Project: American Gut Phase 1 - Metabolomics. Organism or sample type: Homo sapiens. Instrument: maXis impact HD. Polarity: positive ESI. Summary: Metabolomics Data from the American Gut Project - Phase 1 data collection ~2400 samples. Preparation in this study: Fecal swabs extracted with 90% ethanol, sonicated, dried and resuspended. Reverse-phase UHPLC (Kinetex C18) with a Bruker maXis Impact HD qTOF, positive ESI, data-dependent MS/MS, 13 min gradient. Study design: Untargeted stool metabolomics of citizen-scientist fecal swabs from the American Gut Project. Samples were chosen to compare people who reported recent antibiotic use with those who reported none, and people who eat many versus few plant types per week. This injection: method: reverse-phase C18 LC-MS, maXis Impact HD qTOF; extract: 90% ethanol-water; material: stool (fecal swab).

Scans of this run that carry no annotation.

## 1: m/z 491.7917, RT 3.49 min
m/z,height
89.0608,0.85
102.0668,0.17
133.0858,1.00
166.0912,0.35
177.1115,0.73
199.1286,0.15
210.1176,0.27
221.1386,0.26
232.1309,0.24
254.1424,0.20
472.2890,0.14
472.7837,0.14
480.8105,0.12
483.2791,0.38

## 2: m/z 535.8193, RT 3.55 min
m/z,height
89.0607,0.87
133.0857,1.00
144.0748,0.20
177.1137,0.54
193.0500,0.22
210.1134,0.36
221.1370,0.22
232.1315,0.31
516.3235,0.20
524.8329,0.29
525.3376,0.52
527.3086,0.58
527.8048,0.47
535.8154,0.62

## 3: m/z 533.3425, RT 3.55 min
m/z,height
89.0597,1.00
133.0854,0.92
177.1107,0.41
188.1040,0.26
221.1350,0.25
265.1667,0.20
276.1598,0.22
516.3184,0.33
516.8129,0.22
524.8253,0.60
525.3306,0.29
527.3085,0.64
527.8066,0.32
533.3416,0.19

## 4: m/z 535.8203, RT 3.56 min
m/z,height
89.0601,1.00
133.0856,1.00
166.0910,0.17
177.1136,0.45
188.1029,0.20
193.0484,0.29
210.1161,0.23
221.1382,0.34
232.1312,0.17
276.1581,0.17
525.3309,0.17
527.3094,0.37
527.8029,0.25
535.8217,0.34

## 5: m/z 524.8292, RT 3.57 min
m/z,height
87.0468,0.19
89.0606,0.98
133.0852,1.00
155.0977,0.13
166.0869,0.19
177.1118,0.54
188.1036,0.22
199.1279,0.25
210.1150,0.20
221.1400,0.45
243.1526,0.14
265.1663,0.23
309.1879,0.19
523.2716,0.32

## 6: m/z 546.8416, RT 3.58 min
m/z,height
87.0456,0.11
89.0607,0.90
133.0852,1.00
134.0887,0.10
166.0880,0.36
177.1118,0.67
210.1140,0.10
221.1378,0.22
232.1317,0.13
254.1361,0.10
265.1657,0.12
309.1971,0.13
538.3222,0.13
545.2834,0.53

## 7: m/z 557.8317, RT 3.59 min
m/z,height
89.0592,0.72
124.0796,0.14
133.0850,1.00
166.0907,0.20
177.1132,0.52
188.1028,0.19
232.1272,0.14
546.8391,0.37
547.3441,0.13
549.3229,0.36
549.8203,0.35
555.3466,0.15
555.8538,0.14
557.8314,0.74

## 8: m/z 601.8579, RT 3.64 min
m/z,height
89.0594,1.00
133.0856,0.83
166.0887,0.22
177.1109,0.36
199.1242,0.20
210.1130,0.16
221.1373,0.16
591.3686,0.42
593.3469,0.39
593.8489,0.19
594.3463,0.16
599.3729,0.23
599.8820,0.17
601.8580,0.96

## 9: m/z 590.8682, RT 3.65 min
m/z,height
89.0594,0.89
133.0857,1.00
177.1128,0.41
199.1237,0.10
210.1210,0.16
221.1389,0.31
232.1292,0.17
243.1528,0.14
254.1432,0.10
265.1649,0.44
276.1568,0.11
582.3539,0.18
589.3158,0.64
590.8710,0.20

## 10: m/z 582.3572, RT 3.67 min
m/z,height
87.0426,0.15
89.0590,1.00
102.0664,0.11
124.0801,0.10
133.0848,0.69
146.0933,0.13
155.0983,0.23
177.1122,0.71
199.1257,0.25
221.1373,0.35
243.1489,0.27
265.1629,0.13
579.3530,0.21
580.3470,0.14

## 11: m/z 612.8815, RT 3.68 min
m/z,height
89.0595,1.00
133.0854,0.99
147.1224,0.09
166.0881,0.11
177.1120,0.29
199.1308,0.13
221.1379,0.34
254.1411,0.23
265.1648,0.15
317.6929,0.08
327.2026,0.08
610.3333,0.08
611.3290,0.53
612.8896,0.18

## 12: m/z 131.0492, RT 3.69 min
m/z,height
85.0066,0.09
86.0966,0.14
103.0552,0.38
122.0138,0.05
131.0477,1.00

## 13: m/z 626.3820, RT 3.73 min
m/z,height
89.0599,0.17
133.0852,0.15
177.1136,0.16
178.1141,0.04
199.1253,0.05
221.1411,0.09
245.9376,0.08
265.1637,0.10
393.9731,0.04
541.0115,0.07
622.0322,0.12
623.0329,1.00
623.8721,0.05
624.0319,0.29

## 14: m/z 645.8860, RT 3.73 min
m/z,height
89.0607,1.00
102.0683,0.16
133.0858,0.92
155.0987,0.18
177.1109,0.36
221.1373,0.28
243.1500,0.18
634.8924,0.39
635.3939,0.32
637.3723,0.40
643.4056,0.43
643.9019,0.31
644.3362,0.15
645.8900,0.73

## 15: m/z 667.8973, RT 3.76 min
m/z,height
89.0596,0.64
124.0821,0.17
133.0851,0.76
177.1102,0.41
199.1274,0.30
221.1344,0.18
243.1500,0.17
656.9064,0.19
659.3829,0.15
659.8864,0.22
660.3983,0.20
665.4269,0.46
665.9233,0.46
667.8992,1.00

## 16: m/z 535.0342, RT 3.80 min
m/z,height
144.0844,0.08
183.9521,0.28
188.0759,0.30
189.0725,0.07
201.9623,0.07
278.9862,0.07
293.9580,0.08
301.9742,0.08
302.9890,0.72
303.9935,0.13
347.9740,0.08
348.9747,0.52
349.9819,0.09
535.0344,1.00

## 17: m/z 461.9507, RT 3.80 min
m/z,height
80.0540,0.19
89.0605,0.63
102.0673,0.42
124.0818,0.21
133.0857,1.00
146.0933,0.18
155.1005,0.24
166.0924,0.07
168.1091,0.10
175.0985,0.08
177.1122,0.54
178.1173,0.09
221.1366,0.40
411.0914,0.08

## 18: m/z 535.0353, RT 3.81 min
m/z,height
144.0838,0.07
181.9543,0.05
183.9529,0.13
188.0724,0.13
232.9983,0.06
278.9901,0.06
301.9855,0.06
302.9906,0.55
303.9896,0.11
347.9640,0.07
348.9763,0.27
349.9777,0.06
533.0400,0.06
535.0343,1.00

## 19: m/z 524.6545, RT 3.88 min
m/z,height
89.0607,1.00
117.0876,0.14
133.0847,0.84
146.0958,0.24
155.1000,0.33
166.0920,0.25
177.1121,0.63
188.1025,0.17
199.1243,0.20
210.1159,0.15
221.1407,0.34
232.1299,0.28
243.1499,0.17
254.1406,0.12

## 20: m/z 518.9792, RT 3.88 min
m/z,height
80.0555,0.12
89.0602,0.69
102.0676,0.27
117.0895,0.14
131.0678,0.10
133.0851,1.00
134.0942,0.11
144.0764,0.10
146.0950,0.21
155.0979,0.29
166.0905,0.17
177.1108,0.52
199.1255,0.24
210.1180,0.12

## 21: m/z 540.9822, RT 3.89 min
m/z,height
87.0428,0.24
89.0589,1.00
102.0678,0.19
133.0857,0.95
144.0733,0.15
155.0987,0.17
175.0961,0.14
177.1124,0.57
210.1164,0.33
221.1381,0.25
232.1335,0.28
254.1404,0.37
393.2061,0.12
535.6335,0.18

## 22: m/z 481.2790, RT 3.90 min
m/z,height
125.0992,0.08
161.1281,0.07
197.0958,0.07
269.1563,0.08
297.1870,0.07
389.1892,0.07
403.2538,0.07
427.2498,0.20
435.2776,0.12
463.2636,0.66
464.2706,0.27
465.2701,0.07
478.2659,0.07
481.2785,1.00

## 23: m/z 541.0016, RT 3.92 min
m/z,height
89.0598,1.00
102.0664,0.28
133.0879,0.97
144.0748,0.19
155.0990,0.48
166.0901,0.34
168.1056,0.19
177.1102,0.93
210.1172,0.21
215.1299,0.26
221.1382,0.45
243.1529,0.27
265.1615,0.30
535.6487,0.30

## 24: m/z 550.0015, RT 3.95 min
m/z,height
87.0478,0.25
89.0582,1.00
102.0676,0.18
117.0896,0.18
124.0802,0.21
133.0848,0.94
155.0969,0.21
177.1121,0.93
199.1243,0.34
221.1388,0.40
547.1758,0.14
547.3295,0.18
547.6359,0.18
548.3766,0.13

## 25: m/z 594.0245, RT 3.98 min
m/z,height
89.0582,0.81
102.0657,0.25
133.0852,1.00
144.0781,0.16
155.0983,0.18
177.1124,0.98
199.1252,0.30
221.1388,0.53
232.1239,0.31
243.1530,0.32
254.1426,0.19
265.1624,0.20
342.7054,0.22
591.3079,0.17

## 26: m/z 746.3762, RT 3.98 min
m/z,height
89.0582,0.08
150.0922,0.08
233.1643,0.14
269.0892,0.06
275.1769,0.26
276.1778,0.11
297.2374,0.07
392.2028,0.09
454.2000,0.23
455.2003,0.13
472.3626,0.05
685.4332,0.06
744.3671,0.07
746.3782,1.00

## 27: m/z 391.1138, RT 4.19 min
m/z,height
121.0286,0.09
129.0556,0.09
147.1169,0.08
151.0117,0.10
227.1808,0.08
268.9169,0.08
350.0014,0.09
355.2605,0.09
356.2749,0.10
359.2688,0.09
371.2668,0.11
383.2035,0.11
389.2508,0.14
391.1151,1.00

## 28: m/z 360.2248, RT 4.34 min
m/z,height
97.0659,0.16
109.0643,0.24
123.0823,0.30
171.1118,0.25
173.0976,0.16
209.1329,0.18
237.1660,0.20
269.1859,0.21
271.2035,0.15
295.2078,0.16
313.2162,1.00
314.2207,0.17
341.2069,0.45
360.2258,0.97

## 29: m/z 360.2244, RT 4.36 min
m/z,height
97.0653,0.72
107.0883,0.56
117.0683,0.53
119.0801,0.44
163.1133,0.44
173.1285,0.45
185.1270,0.44
203.9944,0.50
267.1293,0.53
271.2133,0.45
295.2057,0.77
313.2180,1.00
341.1959,0.94
350.1145,0.44

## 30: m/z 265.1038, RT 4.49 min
m/z,height
155.0911,0.08
163.0628,0.06
181.0706,0.05
204.0559,0.06
207.1024,0.04
213.0746,0.07
224.0643,0.03
239.1360,0.04
241.1283,0.08
247.0927,0.04
248.1315,0.06
263.1593,0.06
263.2438,0.06
265.1048,1.00

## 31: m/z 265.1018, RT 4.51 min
m/z,height
115.1103,0.07
136.0409,0.03
137.0391,0.07
141.0516,0.04
160.1232,0.04
164.1431,0.04
169.0491,0.05
178.0593,0.08
197.8901,0.06
232.1173,0.06
240.8788,0.03
254.1534,0.04
263.2015,0.04
265.1046,1.00

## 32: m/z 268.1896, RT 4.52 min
m/z,height
75.0424,0.12
81.0664,0.07
123.1144,0.15
136.0418,0.07
136.0758,0.06
136.1149,0.06
139.0714,0.08
149.1353,0.09
187.8789,0.07
215.1827,0.12
219.1114,0.08
251.1859,0.13
255.8796,0.05
268.1896,1.00

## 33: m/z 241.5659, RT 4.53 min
m/z,height
120.0452,0.17
142.0186,0.23
142.0673,0.54
142.1583,0.22
146.1085,0.18
173.0739,0.21
178.0332,0.40
180.0261,0.16
184.1962,0.17
188.0764,0.75
190.0324,1.00
209.0753,0.23
223.1468,0.23
230.1587,0.18

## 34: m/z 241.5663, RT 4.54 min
m/z,height
85.0996,0.11
122.0578,0.12
142.0696,0.16
143.0704,0.11
163.1565,0.12
176.0178,0.14
178.0235,0.10
188.0742,0.14
190.0313,1.00
191.0322,0.15
192.0351,0.10
205.1568,0.10
211.0914,0.11
225.1822,0.12

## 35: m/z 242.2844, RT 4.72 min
m/z,height
95.0829,0.07
110.9622,0.07
131.0015,0.08
143.0730,0.08
147.1191,0.07
173.0576,0.09
176.0753,0.09
183.1747,0.28
184.1775,0.07
186.2253,0.20
190.0337,0.12
211.0921,0.09
225.1891,0.09
242.2862,1.00

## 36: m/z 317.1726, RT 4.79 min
m/z,height
107.0498,0.28
108.0525,0.07
133.0652,0.57
134.0702,0.07
147.0793,0.20
162.0989,0.06
173.0954,0.16
187.1123,0.26
188.1115,0.07
281.1544,0.60
282.1536,0.06
299.1643,0.98
300.1657,0.11
317.1720,1.00

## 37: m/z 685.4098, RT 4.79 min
m/z,height
145.1035,0.06
299.1657,0.04
323.2346,0.17
324.2465,0.04
334.2292,0.03
351.2312,0.15
355.1851,0.03
355.2451,0.05
369.2413,0.32
370.2441,0.11
385.2359,0.09
386.2349,0.03
387.2541,1.00
388.2548,0.18

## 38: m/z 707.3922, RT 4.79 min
m/z,height
131.0856,0.02
149.1410,0.02
155.0863,0.02
317.1716,0.04
318.1758,0.05
321.1467,1.00
322.1490,0.36
393.1672,0.02
409.2411,0.14
410.2421,0.05
484.7337,0.02
546.1499,0.02
646.3816,0.02
672.2408,0.02

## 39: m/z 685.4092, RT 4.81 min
m/z,height
161.0965,0.08
215.1248,0.12
323.2321,0.13
324.2356,0.10
333.2153,0.07
351.2342,0.15
355.2429,0.24
369.2428,0.39
370.2427,0.13
371.2550,0.08
385.2383,0.10
387.2553,1.00
388.2549,0.18
389.2580,0.08

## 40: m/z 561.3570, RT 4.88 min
m/z,height
89.0591,0.15
142.9427,0.10
145.1008,0.07
175.1314,0.06
199.1086,0.07
305.1501,0.06
317.6965,0.10
346.2496,0.06
375.1660,0.08
411.2207,0.06
420.0899,0.08
475.2311,0.06
528.2147,0.08
561.3608,1.00

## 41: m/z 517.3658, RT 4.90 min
m/z,height
101.0608,0.17
142.0876,0.11
161.1296,0.17
169.0817,0.11
203.1727,0.14
273.0963,0.12
323.1890,0.26
404.1133,0.13
425.3000,0.11
446.3262,1.00
447.3280,0.12
448.2174,0.11
460.3303,0.12
515.2737,0.20

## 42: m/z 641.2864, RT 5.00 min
m/z,height
145.0873,0.10
146.0934,0.12
166.0915,0.10
193.0500,0.09
280.2073,0.09
323.1856,0.11
343.1350,1.00
344.1357,0.10
375.2007,0.12
393.4727,0.10
429.3076,0.10
450.7291,0.09
459.1942,0.09
639.3140,0.17

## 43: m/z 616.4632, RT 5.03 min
m/z,height
117.0916,0.75
175.1356,0.45
210.9221,0.45
229.9241,0.45
243.9419,0.53
245.9370,0.51
247.9310,0.90
287.9466,0.53
393.9796,0.49
540.0056,0.72
556.1736,0.47
558.0118,0.66
599.4421,1.00
616.4564,0.87

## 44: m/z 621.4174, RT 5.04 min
m/z,height
245.9367,0.18
267.9416,0.13
269.9363,0.13
287.9470,0.17
289.9454,0.13
331.9526,0.27
393.9701,0.20
413.9767,0.18
455.9876,0.15
475.9924,0.24
477.9879,0.28
540.0038,0.43
558.0155,0.24
621.4188,1.00

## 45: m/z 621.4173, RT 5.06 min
m/z,height
227.9256,0.14
229.9232,0.10
245.9361,0.15
267.9435,0.11
269.9398,0.11
290.9285,0.13
331.9544,0.17
393.9666,0.17
413.9743,0.13
455.9892,0.16
477.9888,0.23
540.0042,0.43
558.0158,0.14
621.4171,1.00

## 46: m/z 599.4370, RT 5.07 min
m/z,height
101.0995,0.11
117.0918,1.00
118.0971,0.19
175.1001,0.15
175.1312,0.86
191.1280,0.16
193.0482,0.23
233.1736,0.62
299.1686,0.37
349.1900,0.17
518.1691,0.17
578.1429,0.15
597.3264,0.24
599.4424,0.59

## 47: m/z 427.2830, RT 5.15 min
m/z,height
123.1224,0.12
133.0669,0.10
147.1206,0.12
185.0263,0.10
203.1421,0.11
239.1840,0.12
247.1782,0.12
251.1526,0.12
260.1548,0.10
265.1655,0.10
285.1844,0.14
285.2547,0.15
425.2764,0.14
427.2854,1.00

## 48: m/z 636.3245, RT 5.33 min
m/z,height
157.1048,0.26
171.1103,0.15
199.1469,1.00
200.1499,0.21
257.1882,0.22
259.1714,0.41
319.1852,0.27
519.2690,0.20
557.2883,0.18
559.2667,0.41
560.2781,0.25
579.2758,0.40
580.2787,0.22
581.2740,0.15

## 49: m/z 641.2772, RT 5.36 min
m/z,height
137.0956,0.08
173.1111,0.06
199.1461,0.06
200.1499,0.10
259.1648,0.15
385.1407,0.07
406.1733,0.06
459.2271,0.13
519.2536,0.06
579.2840,0.21
580.2849,0.08
581.2561,0.15
639.2991,0.85
641.2819,1.00

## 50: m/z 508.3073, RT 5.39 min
m/z,height
97.1076,0.29
158.1053,0.26
218.0806,0.37
219.2142,0.22
220.0994,0.27
299.1314,0.33
329.1557,0.31
337.2624,0.26
389.2029,0.37
449.2124,0.55
490.2914,0.35
491.2874,0.29
505.3319,0.40
508.3093,1.00

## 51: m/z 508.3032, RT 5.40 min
m/z,height
135.0836,0.36
136.0393,0.33
145.0985,0.37
173.1372,0.27
199.1429,0.28
202.1062,0.29
236.0898,0.51
337.2618,0.32
389.2000,0.64
449.2156,0.44
473.3481,0.33
488.3622,0.27
490.2979,0.39
508.3094,1.00

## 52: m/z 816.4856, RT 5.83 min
m/z,height
89.0593,0.11
133.0854,0.07
221.1238,0.09
282.2484,0.09
313.2738,0.11
405.0383,0.08
433.2327,0.36
434.2354,0.14
476.2783,1.00
477.2787,0.26
756.4011,0.09
813.3770,0.09
814.3595,0.08
814.4218,0.08

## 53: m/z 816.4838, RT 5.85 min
m/z,height
194.9988,0.10
221.1375,0.08
313.2773,0.18
395.2804,0.08
424.1609,0.10
433.2357,0.41
434.2372,0.22
448.2538,0.09
476.2178,0.09
476.2763,1.00
477.2769,0.27
614.0412,0.10
812.3669,0.09
813.3926,0.10

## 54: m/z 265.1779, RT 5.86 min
m/z,height
111.0759,0.04
115.9926,0.07
149.1324,0.11
193.1783,0.05
243.0852,0.07
253.9305,0.06
265.1795,1.00

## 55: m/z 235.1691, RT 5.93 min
m/z,height
107.0838,0.02
163.0734,0.02
176.1171,0.02
179.1059,0.11
180.1062,0.08
191.1865,0.02
213.9311,0.01
219.0868,0.02
235.1712,1.00

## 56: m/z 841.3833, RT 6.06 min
m/z,height
167.0861,0.06
279.2064,0.11
459.2443,0.06
481.2610,0.06
502.2635,0.06
661.3036,0.05
721.3313,0.07
722.3270,0.06
779.3821,0.07
781.3655,0.32
782.3672,0.09
837.3881,0.06
839.4055,0.36
841.3882,1.00

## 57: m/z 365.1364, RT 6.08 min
m/z,height
81.0678,0.08
107.0869,0.06
171.1376,0.04
177.1263,0.05
199.1686,0.08
277.1773,0.04
286.1729,0.04
306.2152,0.04
311.1417,0.04
323.2340,0.07
336.1386,0.06
338.0231,0.04
363.1766,0.04
365.1390,1.00

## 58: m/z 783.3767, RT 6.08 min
m/z,height
160.1206,0.09
177.1119,0.10
543.3055,0.11
663.3338,0.13
663.3962,0.09
721.3567,0.11
721.3843,0.11
723.3489,0.22
724.3616,0.22
727.4059,0.09
779.3914,0.17
780.3841,0.17
781.3956,0.64
783.3842,1.00

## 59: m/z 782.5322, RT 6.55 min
m/z,height
87.0435,0.02
89.0608,0.03
133.0843,0.02
137.1006,0.01
177.1134,0.03
325.2679,0.02
480.2742,0.02
721.3788,0.02
778.4866,0.01
778.5773,0.05
779.4326,0.02
779.5042,0.02
780.5509,0.03
782.5330,1.00

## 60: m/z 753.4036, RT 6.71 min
m/z,height
102.0654,0.06
511.3413,0.05
573.3361,0.11
633.3569,0.10
634.3655,0.06
691.4064,0.13
692.4095,0.06
693.3701,0.11
694.3874,0.07
750.4351,0.08
750.4916,0.05
751.4170,0.21
751.5167,0.40
753.4048,1.00

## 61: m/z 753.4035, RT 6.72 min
m/z,height
175.1483,0.05
265.1677,0.05
453.2973,0.08
454.3004,0.05
513.3181,0.07
573.3439,0.09
633.3616,0.08
693.3862,0.26
694.3947,0.06
750.4050,0.06
751.3832,0.09
751.4293,0.23
751.5145,0.42
753.4041,1.00

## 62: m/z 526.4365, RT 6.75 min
m/z,height
85.0990,0.12
89.0589,0.41
133.0850,0.50
177.1133,0.29
217.2070,0.11
221.1377,0.13
237.1942,0.11
252.1703,0.11
265.1664,0.24
327.2009,0.45
491.3842,0.13
509.4059,1.00
510.4091,0.46
523.3146,0.16

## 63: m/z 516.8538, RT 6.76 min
m/z,height
89.0608,1.00
133.0877,0.54
177.1148,0.68
210.1183,0.31
232.1273,0.36
254.1368,0.22
271.2647,0.35
333.1895,0.32
406.2592,0.29
417.2400,0.66
417.7450,0.28
505.8656,0.25
508.3443,0.83
516.8580,0.52

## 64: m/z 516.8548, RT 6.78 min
m/z,height
81.0324,0.19
89.0598,0.50
97.1040,0.18
117.0929,0.21
133.0868,0.60
166.0907,0.20
177.1129,1.00
232.1332,0.36
333.1776,0.19
377.2066,0.18
508.3426,0.62
508.8448,0.48
514.3724,0.26
516.8622,0.26

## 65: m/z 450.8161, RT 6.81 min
m/z,height
80.0563,0.29
89.0612,1.00
102.0700,0.26
133.0869,0.87
155.1026,0.30
166.0925,0.34
177.1113,0.56
188.1055,0.48
210.1199,0.30
221.1369,0.43
254.1480,0.30
340.2068,0.30
351.2018,0.94
442.3037,0.43

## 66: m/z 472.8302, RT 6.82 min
m/z,height
85.1025,0.30
89.0609,1.00
133.0843,0.40
177.1101,0.44
183.2086,0.21
188.1023,0.43
210.1144,0.21
232.1287,0.23
254.1324,0.21
362.2233,0.34
373.2176,0.53
373.7138,0.39
374.2206,0.38
464.3169,0.68

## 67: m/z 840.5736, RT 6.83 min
m/z,height
133.0854,0.03
539.3312,0.04
599.3605,0.05
659.3755,0.05
717.4195,0.03
719.3967,0.06
720.4027,0.02
779.4192,0.13
780.4221,0.04
836.6193,0.06
837.4633,0.09
837.6373,0.03
838.4781,0.04
840.5748,1.00

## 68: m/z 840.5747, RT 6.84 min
m/z,height
133.0858,0.03
177.1193,0.03
479.3113,0.03
537.3497,0.03
539.3295,0.02
719.3993,0.05
777.4437,0.03
779.4227,0.08
780.4317,0.03
836.6164,0.06
837.4586,0.09
837.6190,0.03
838.4594,0.04
840.5728,1.00

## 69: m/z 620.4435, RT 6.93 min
m/z,height
227.9278,0.09
269.9358,0.07
287.9480,0.06
289.9432,0.07
331.9540,0.08
351.9602,0.07
393.9706,0.07
413.9767,0.09
455.9883,0.07
475.9921,0.07
477.9863,0.07
540.0063,0.20
558.0173,0.12
620.4430,1.00

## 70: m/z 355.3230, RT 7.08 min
m/z,height
93.0388,0.13
101.0448,0.40
107.0515,0.19
118.0863,0.13
132.0998,0.18
135.0863,0.13
137.1282,0.12
197.1006,0.17
313.2840,0.21
314.2138,0.15
321.3187,0.16
331.3030,1.00
332.3049,0.21
338.3427,0.32

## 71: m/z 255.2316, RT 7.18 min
m/z,height
83.0849,0.34
111.0851,0.49
125.0945,1.00
129.0877,0.40
214.2428,0.74
237.2264,0.57

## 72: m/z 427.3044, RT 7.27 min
m/z,height
120.0805,0.21
121.0854,0.03
131.0509,0.02
151.1140,0.01
157.0960,0.02
166.0856,0.28
167.0881,0.01
211.1526,0.01
240.1516,0.01
382.8625,0.01
407.2939,0.02
422.0204,0.02
425.2929,0.02
427.3025,1.00

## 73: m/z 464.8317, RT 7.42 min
m/z,height
89.0577,0.36
97.0980,0.22
113.1337,0.29
133.0855,0.84
155.1029,0.42
175.0966,0.25
177.1081,0.36
188.1047,0.23
199.1245,0.35
210.1147,0.49
239.1484,0.34
351.2009,0.59
421.3383,0.32
456.3203,1.00

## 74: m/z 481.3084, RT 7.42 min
m/z,height
85.0987,0.10
87.0457,0.07
89.0584,0.18
117.0945,0.06
125.1371,0.06
155.1736,0.06
189.1048,0.06
256.2446,0.07
283.2667,0.48
284.2632,0.06
409.2068,0.05
421.2452,0.07
479.2163,0.06
481.3071,1.00

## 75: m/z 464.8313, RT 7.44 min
m/z,height
85.1010,0.41
89.0619,1.00
133.0844,0.58
177.1127,0.37
188.0705,0.30
210.1196,0.50
223.0661,0.27
232.1348,0.77
254.1444,0.27
351.2038,0.77
351.7110,0.33
427.3509,0.40
456.3222,0.68
456.8170,0.76

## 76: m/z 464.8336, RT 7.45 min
m/z,height
85.1033,0.34
89.0599,1.00
117.0853,0.34
133.0833,0.52
165.0948,0.31
177.1127,0.39
188.1047,0.62
210.1163,0.29
221.1318,0.29
232.1295,0.27
351.1959,0.45
427.3614,0.77
428.3596,0.46
456.8167,0.43

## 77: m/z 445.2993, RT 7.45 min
m/z,height
85.1043,0.17
89.0582,0.29
124.0806,0.16
133.0855,0.47
146.0943,0.11
155.0960,0.13
165.0917,0.11
177.1130,0.22
239.1455,0.11
265.1781,0.10
340.1993,0.14
427.3562,0.34
443.3417,0.21
445.2943,1.00

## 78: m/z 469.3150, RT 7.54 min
m/z,height
95.0847,0.02
125.0419,0.03
159.0932,0.02
291.1899,0.01
306.1988,0.01
334.9886,0.01
421.3814,0.01
466.2892,0.02
466.4686,0.02
466.5302,0.09
467.2491,0.01
467.3100,0.02
467.5417,0.02
469.3128,1.00

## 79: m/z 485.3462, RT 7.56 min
m/z,height
85.1016,0.03
177.1309,0.03
187.0406,0.03
202.1176,0.03
220.1384,0.03
253.1312,0.06
290.6964,0.04
405.9415,0.03
465.3797,0.02
467.8899,0.04
480.0048,0.03
482.3984,0.03
482.4279,0.03
485.3465,1.00

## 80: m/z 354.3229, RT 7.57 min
m/z,height
86.0968,0.10
90.0571,0.08
101.0452,0.16
114.0898,0.08
117.0730,0.12
121.0719,0.11
135.0875,0.11
203.1742,0.08
295.2762,0.09
313.2913,0.18
331.3026,1.00
332.3049,0.20
352.3450,0.10
354.3186,0.45

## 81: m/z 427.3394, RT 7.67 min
m/z,height
117.0905,0.01
120.0819,0.11
123.1220,0.01
131.0510,0.01
163.1139,0.01
166.0859,0.11
181.0913,0.01
193.1976,0.01
294.9509,0.01
324.3191,0.01
404.0068,0.01
412.3317,0.01
425.3126,0.01
427.3393,1.00

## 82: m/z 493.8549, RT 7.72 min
m/z,height
85.0986,0.23
89.0617,0.73
117.0903,0.48
133.0833,0.95
133.1007,0.36
136.0365,0.33
276.1690,0.24
279.2274,0.25
339.2708,0.34
380.7602,0.32
485.3391,0.40
485.8399,0.27
486.8663,0.26
492.3084,1.00

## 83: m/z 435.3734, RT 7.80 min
m/z,height
85.1008,0.04
98.9841,1.00
125.0814,0.05
182.9955,0.05
232.1919,0.06
247.0088,0.06
263.0904,0.03
265.0916,0.03
267.1746,0.04
311.2924,0.05
339.1573,0.05
341.0042,0.06
341.1431,0.04
433.2927,0.05

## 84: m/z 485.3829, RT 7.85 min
m/z,height
88.0477,0.08
135.1231,0.07
157.1111,0.08
179.0682,0.08
203.1283,0.08
208.1312,0.07
224.1570,0.07
255.2358,0.07
283.2624,0.08
295.2350,0.07
315.1921,0.08
377.3856,0.07
483.3512,0.08
485.3772,1.00

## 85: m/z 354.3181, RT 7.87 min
m/z,height
77.0062,0.11
80.0585,0.06
95.0159,0.12
99.0629,0.08
113.0802,0.06
127.0925,0.11
147.0849,0.20
159.1166,0.07
295.2895,0.10
313.2903,0.11
331.3018,1.00
332.3033,0.34
333.3052,0.06
354.3149,0.36

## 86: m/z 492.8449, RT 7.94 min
m/z,height
85.0999,0.11
89.0620,0.23
124.0810,0.14
133.0835,0.15
177.1136,0.25
189.1061,0.10
217.1581,0.13
230.1498,0.12
267.2625,0.25
289.1661,0.11
297.2788,0.33
311.2942,1.00
341.7470,0.12
355.3160,0.11

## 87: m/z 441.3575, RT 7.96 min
m/z,height
87.0474,0.05
125.0990,0.05
165.1656,0.04
188.2106,0.07
203.0844,0.06
236.1701,0.04
244.0895,0.05
312.2984,0.06
404.3125,0.04
438.5056,0.08
439.2467,0.04
439.3797,0.04
439.4943,0.06
441.3526,1.00

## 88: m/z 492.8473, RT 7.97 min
m/z,height
81.0324,0.10
98.9859,0.10
211.1287,0.11
231.2148,0.10
267.1694,0.17
272.1893,0.11
298.2821,0.10
301.2189,0.12
311.2361,0.13
311.2959,1.00
312.3063,0.62
315.3013,0.10
477.3806,0.11
490.2926,0.10

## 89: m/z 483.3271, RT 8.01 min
m/z,height
87.0480,0.68
117.0955,0.51
153.0963,0.38
231.1880,0.31
273.1496,0.49
303.1427,0.36
311.2501,0.35
311.3024,1.00
463.4468,0.41
480.5563,0.66
481.2832,0.49
481.3431,0.91
481.4913,0.31
481.5396,0.32

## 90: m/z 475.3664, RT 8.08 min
m/z,height
87.0384,0.05
98.9761,0.06
117.0925,0.05
165.0905,0.05
311.2276,0.07
311.2937,1.00
312.2534,0.07
312.2964,0.29
340.1555,0.05
427.2877,0.05
472.3318,0.08
473.3100,0.15
473.3483,0.12
473.8242,0.12

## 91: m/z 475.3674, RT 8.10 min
m/z,height
98.9833,0.19
109.0944,0.09
123.1214,0.11
238.0674,0.08
304.3243,0.11
307.1076,0.08
311.2944,1.00
312.2971,0.53
363.1768,0.11
366.2214,0.10
391.3179,0.09
439.2437,0.08
472.3305,0.18
473.3121,0.41
